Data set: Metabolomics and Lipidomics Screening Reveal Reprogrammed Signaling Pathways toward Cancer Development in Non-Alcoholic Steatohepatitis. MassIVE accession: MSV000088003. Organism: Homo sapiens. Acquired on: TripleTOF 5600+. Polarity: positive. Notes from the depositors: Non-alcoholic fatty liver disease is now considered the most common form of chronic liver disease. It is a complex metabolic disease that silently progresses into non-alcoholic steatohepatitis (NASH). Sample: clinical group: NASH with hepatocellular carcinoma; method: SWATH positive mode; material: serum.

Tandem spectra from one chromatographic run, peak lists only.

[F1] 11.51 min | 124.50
58.066 339
59.050 442
59.074 189
61.030 125
65.039 349
72.083 101
73.065 268
77.038 126
91.055 147
93.058 104
114.093 121
118.087 999
121.028 125
122.094 119

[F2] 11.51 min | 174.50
73.066 551
81.069 367
91.053 355
107.083 349
115.054 455
130.066 587
135.043 546
135.103 443
149.023 999
158.156 379
159.066 468
162.113 654
163.040 521
163.125 554

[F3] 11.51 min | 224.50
79.054 193
121.100 171
129.073 213
133.101 183
145.101 174
149.023 822
159.066 309
177.052 192
177.128 197
195.133 207
205.159 999
217.111 223
219.177 176
220.180 316

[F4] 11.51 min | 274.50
105.032 119
149.023 999
179.984 414
181.980 157
207.070 263
228.044 171
230.039 164
241.051 302
242.038 430
243.046 267
244.036 127
269.047 450
270.052 238
271.045 201

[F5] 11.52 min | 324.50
85.029 279
199.164 120
201.111 129
229.098 268
243.154 187
275.102 346
289.125 114
301.141 152
302.230 999
303.236 232
307.130 368
309.036 471
310.061 129
321.128 106

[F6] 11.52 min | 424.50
149.021 246
207.036 225
315.076 218
405.224 999
406.230 361
407.221 421
409.184 264
412.216 256
413.163 220
414.302 547
415.149 288
415.285 365
417.187 244
421.154 243

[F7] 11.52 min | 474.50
341.020 811
342.016 401
369.122 369
429.091 819
445.116 871
446.116 640
447.124 383
453.210 386
454.286 463
459.182 410
462.262 999
463.263 413
464.278 375
471.131 471

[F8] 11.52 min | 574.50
287.063 999
288.065 183
289.058 366
309.043 250
311.040 133
411.241 99
554.253 391
555.253 294
556.244 115
561.271 190
561.350 102
565.248 253
571.276 138
572.308 99

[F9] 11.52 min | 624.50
325.014 318
355.073 297
356.069 149
357.072 144
357.178 518
603.320 458
604.325 171
605.333 999
606.336 411
607.343 222
609.359 140
610.188 448
611.183 287
612.193 234

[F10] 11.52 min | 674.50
215.130 595
341.020 588
343.204 770
429.086 961
464.283 663
651.342 763
653.319 738
653.387 666
655.326 639
655.393 592
657.237 888
666.320 570
667.308 799
668.336 999

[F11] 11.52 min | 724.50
177.090 334
701.367 352
702.293 515
705.370 355
708.377 297
709.412 341
711.355 999
712.355 684
713.432 477
715.308 282
718.422 358
718.779 359
720.389 360
721.215 537

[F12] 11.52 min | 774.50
609.351 548
752.332 464
755.384 795
756.402 651
757.335 404
758.224 999
759.238 650
759.381 631
760.411 447
761.407 510
764.343 405
767.360 530
768.497 489
769.467 449
